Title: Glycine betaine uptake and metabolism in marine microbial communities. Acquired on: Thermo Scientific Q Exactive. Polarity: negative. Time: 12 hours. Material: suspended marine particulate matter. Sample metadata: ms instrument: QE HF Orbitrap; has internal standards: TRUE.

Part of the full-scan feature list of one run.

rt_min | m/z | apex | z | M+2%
15.46 | 227.9002 | 1.8e5 | - | -
15.49 | 90.0085 | 6.8e5 | - | -
15.49 | 93.0082 | 4.3e5 | - | -
15.49 | 177.0774 | 3.8e5 | - | -
15.49 | 173.0460 | 3.0e5 | - | -
15.49 | 116.0243 | 2.9e5 | - | -
15.49 | 119.0240 | 2.2e5 | - | -
15.49 | 179.0567 | 1.1e5 | - | -
15.50 | 136.0505 | 6.8e5 | - | -
15.50 | 134.0349 | 5.8e5 | - | -
15.50 | 82.0286 | 5.7e5 | - | -
15.50 | 123.0552 | 4.0e5 | - | -
15.50 | 124.0505 | 3.9e5 | - | -
15.50 | 175.0618 | 3.8e5 | - | -
15.50 | 140.0456 | 1.5e5 | - | -
15.52 | 110.0348 | 4.1e5 | - | -
15.52 | 99.0188 | 3.6e5 | - | -
15.52 | 65.9971 | 3.1e5 | - | -
15.52 | 67.0289 | 1.8e5 | - | -
15.52 | 100.0028 | 1.3e5 | - | -
15.53 | 75.9934 | 2.1e5 | - | -
15.53 | 128.0342 | 8.8e4 | - | -
15.55 | 61.0047 | 2.6e5 | - | -
15.57 | 69.0081 | 2.2e5 | - | -
15.57 | 76.9868 | 2.2e5 | - | -
15.57 | 200.0935 | 1.7e5 | - | -
15.57 | 76.0027 | 1.6e5 | - | -
15.58 | 80.0105 | 1.5e5 | - | -
15.63 | 60.9567 | 2.5e5 | - | -
15.63 | 214.0810 | 1.9e5 | - | -
15.63 | 171.1383 | 1.3e5 | - | -
15.63 | 162.9592 | 1.2e5 | - | -
15.64 | 161.0460 | 4.1e5 | - | -
15.64 | 84.0191 | 2.1e5 | - | -
15.66 | 60.8695 | 7.4e5 | - | -
15.66 | 256.9109 | 1.6e5 | - | -
15.69 | 60.9567 | 2.5e5 | - | -
15.72 | 165.0185 | 5.2e5 | - | -
15.72 | 121.0284 | 3.3e5 | - | -
15.72 | 103.9977 | 7.6e4 | - | -
15.74 | 90.0085 | 6.5e5 | - | -
15.74 | 189.0775 | 4.4e5 | - | -
15.74 | 93.0082 | 4.0e5 | - | -
15.74 | 116.0242 | 3.3e5 | - | -
15.74 | 139.0501 | 1.9e5 | - | -
15.74 | 239.1051 | 1.2e5 | - | -
15.74 | 237.0892 | 1.1e5 | - | -
15.75 | 136.0506 | 1.1e6 | - | -
15.75 | 163.0617 | 1.1e6 | - | -
15.75 | 122.0348 | 9.7e5 | - | -
15.75 | 121.0508 | 8.8e5 | - | -
15.75 | 68.0129 | 8.4e5 | - | -
15.75 | 66.0085 | 8.4e5 | - | -
15.75 | 134.0350 | 8.3e5 | - | -
15.75 | 105.0446 | 7.9e5 | - | -
15.75 | 82.0286 | 7.7e5 | - | -
15.75 | 118.0399 | 7.5e5 | - | -
15.75 | 157.0511 | 7.2e5 | - | -
15.75 | 175.0618 | 7.0e5 | - | -
15.75 | 82.0398 | 6.8e5 | - | -
15.75 | 150.0663 | 6.7e5 | - | -
15.75 | 133.0509 | 6.7e5 | - | -
15.75 | 124.0505 | 6.0e5 | - | -
15.75 | 81.0446 | 5.9e5 | - | -
15.75 | 123.0553 | 5.7e5 | - | -
15.75 | 186.0779 | 5.4e5 | - | -
15.75 | 108.0191 | 5.2e5 | - | -
15.75 | 95.0239 | 4.9e5 | - | -
15.75 | 149.0458 | 4.5e5 | - | -
15.75 | 138.0662 | 4.5e5 | - | -
15.75 | 110.0348 | 4.3e5 | - | -
15.75 | 65.9972 | 4.1e5 | - | -
15.75 | 111.0552 | 4.1e5 | - | -
15.75 | 121.0396 | 3.8e5 | - | -
15.75 | 97.0395 | 3.6e5 | - | -
15.75 | 152.0456 | 2.5e5 | - | -
15.75 | 94.0286 | 2.2e5 | - | -
15.75 | 225.0890 | 2.0e5 | - | -
15.75 | 120.0191 | 1.8e5 | - | -
15.75 | 174.0778 | 1.4e5 | - | -
15.77 | 120.0556 | 9.5e5 | - | -
15.77 | 171.0668 | 9.1e5 | - | -
15.77 | 130.0400 | 8.4e5 | - | -
15.77 | 61.0019 | 7.3e5 | - | -
15.77 | 159.0668 | 7.2e5 | - | -
15.77 | 147.0666 | 5.0e5 | - | -
15.77 | 177.0774 | 4.6e5 | - | -
15.77 | 198.0779 | 4.1e5 | - | -
15.77 | 216.0887 | 3.4e5 | - | -
15.77 | 146.0714 | 3.3e5 | - | -
15.77 | 144.0557 | 3.0e5 | - | -
15.77 | 111.0188 | 2.7e5 | - | -
15.77 | 96.0555 | 2.7e5 | - | -
15.77 | 164.0457 | 2.7e5 | - | -
15.77 | 213.0886 | 2.6e5 | - | -
15.77 | 228.0887 | 2.3e5 | - | -
15.77 | 67.0289 | 2.2e5 | - | -
15.77 | 204.0886 | 2.1e5 | - | -
15.77 | 191.0568 | 2.0e5 | - | -
15.77 | 165.0774 | 2.0e5 | - | -
15.77 | 191.0932 | 1.9e5 | - | -
15.77 | 210.0589 | 1.9e5 | - | -
15.77 | 241.0842 | 1.8e5 | - | -
15.77 | 180.0769 | 1.6e5 | - | -
15.77 | 158.0350 | 1.5e5 | - | -
15.77 | 158.0714 | 1.4e5 | - | -
15.77 | 156.0558 | 1.3e5 | - | -
15.77 | 147.0303 | 1.3e5 | - | -
15.77 | 199.0731 | 1.2e5 | - | -
15.77 | 151.0616 | 1.2e5 | - | -
15.77 | 137.0458 | 8.9e4 | - | -
15.78 | 119.0239 | 2.5e5 | - | -
15.82 | 116.9274 | 4.2e5 | - | -
15.82 | 125.0345 | 3.4e5 | - | -
15.82 | 190.0728 | 3.1e5 | - | -
15.82 | 123.0188 | 2.0e5 | - | -
15.82 | 96.0079 | 2.0e5 | - | -
15.82 | 188.0570 | 2.0e5 | - | -
15.82 | 161.0824 | 1.9e5 | - | -
15.82 | 178.0615 | 1.8e5 | - | -
15.82 | 199.0618 | 1.4e5 | - | -
15.82 | 127.0502 | 1.3e5 | - | -
15.82 | 104.0243 | 1.3e5 | - | -
15.82 | 179.0566 | 1.2e5 | - | -
15.82 | 92.0323 | 1.2e5 | - | -
15.83 | 173.0460 | 2.5e5 | - | -
15.85 | 80.9639 | 8.5e5 | - | -
15.85 | 95.9790 | 9.6e4 | - | -
15.86 | 256.9110 | 1.9e5 | - | -
15.86 | 61.0093 | 1.2e5 | - | -
15.88 | 61.0269 | 3.3e5 | - | -
15.89 | 94.9794 | 9.9e5 | - | -
15.91 | 60.8695 | 7.8e5 | - | -
15.91 | 100.0392 | 1.3e5 | - | -
15.93 | 78.9176 | 1.0e5 | - | -
15.94 | 114.9351 | 1.9e5 | - | -
15.94 | 272.9241 | 1.3e5 | - | -
15.94 | 129.0910 | 1.1e5 | - | -
15.97 | 112.9361 | 1.7e5 | - | -
15.97 | 206.9519 | 1.1e5 | - | -
15.97 | 116.9333 | 7.3e4 | - | -
15.99 | 171.1382 | 1.4e5 | - | -
15.99 | 141.0004 | 1.3e5 | - | -
15.99 | 127.0502 | 9.1e4 | - | -
16.04 | 92.0242 | 9.4e5 | - | -
16.04 | 68.0130 | 8.8e5 | - | -
16.04 | 66.0085 | 7.2e5 | - | -
16.04 | 110.0348 | 4.6e5 | - | -
16.04 | 124.0505 | 4.6e5 | - | -
16.04 | 108.0191 | 3.9e5 | - | -
16.04 | 125.0345 | 3.3e5 | - | -
16.04 | 111.0188 | 3.0e5 | - | -
16.04 | 65.9972 | 2.9e5 | - | -
16.04 | 96.0555 | 2.5e5 | - | -
16.04 | 134.0713 | 1.5e5 | - | -
16.05 | 131.0352 | 1.1e6 | - | -
16.05 | 120.0556 | 9.8e5 | - | -
16.05 | 136.0506 | 9.8e5 | - | -
16.05 | 105.0446 | 9.7e5 | - | -
16.05 | 130.0400 | 9.1e5 | - | -
16.05 | 163.0617 | 9.0e5 | - | -
16.05 | 118.0399 | 8.9e5 | - | -
16.05 | 121.0508 | 8.9e5 | - | -
16.05 | 122.0348 | 8.7e5 | - | -
16.05 | 148.0506 | 8.7e5 | - | -
16.05 | 134.0349 | 7.5e5 | - | -
16.05 | 133.0509 | 7.4e5 | - | -
16.05 | 90.0085 | 7.2e5 | - | -
16.05 | 157.0511 | 7.2e5 | - | -
16.05 | 150.0663 | 5.9e5 | - | -
16.05 | 159.0667 | 5.4e5 | - | -
16.05 | 162.0664 | 5.3e5 | - | -
16.05 | 175.0618 | 4.8e5 | - | -
16.05 | 147.0666 | 4.7e5 | - | -
16.05 | 95.0239 | 4.6e5 | - | -
16.05 | 121.0396 | 4.5e5 | - | -
16.05 | 186.0779 | 4.5e5 | - | -
16.05 | 172.0621 | 4.4e5 | - | -
16.05 | 93.0082 | 4.1e5 | - | -
16.05 | 160.0507 | 3.8e5 | - | -
16.05 | 202.0730 | 3.7e5 | - | -
16.05 | 161.0460 | 3.6e5 | - | -
16.05 | 146.0349 | 3.5e5 | - | -
16.05 | 116.0243 | 3.4e5 | - | -
16.05 | 144.0557 | 3.4e5 | - | -
16.05 | 146.0714 | 3.4e5 | - | -
16.05 | 216.0887 | 3.2e5 | - | -
16.05 | 119.0240 | 3.1e5 | - | -
16.05 | 133.0396 | 3.1e5 | - | -
16.05 | 60.9567 | 3.0e5 | - | -
16.05 | 173.0825 | 2.9e5 | - | -
16.05 | 158.0463 | 2.8e5 | - | -
16.05 | 185.0826 | 2.3e5 | - | -
16.05 | 213.0888 | 2.1e5 | - | -
16.05 | 166.0614 | 2.1e5 | - | -
16.05 | 165.0775 | 1.9e5 | - | -
16.05 | 108.0555 | 1.8e5 | - | -
16.05 | 150.0299 | 1.7e5 | - | -
16.05 | 214.0805 | 1.6e5 | - | -
16.05 | 191.0933 | 1.5e5 | - | -
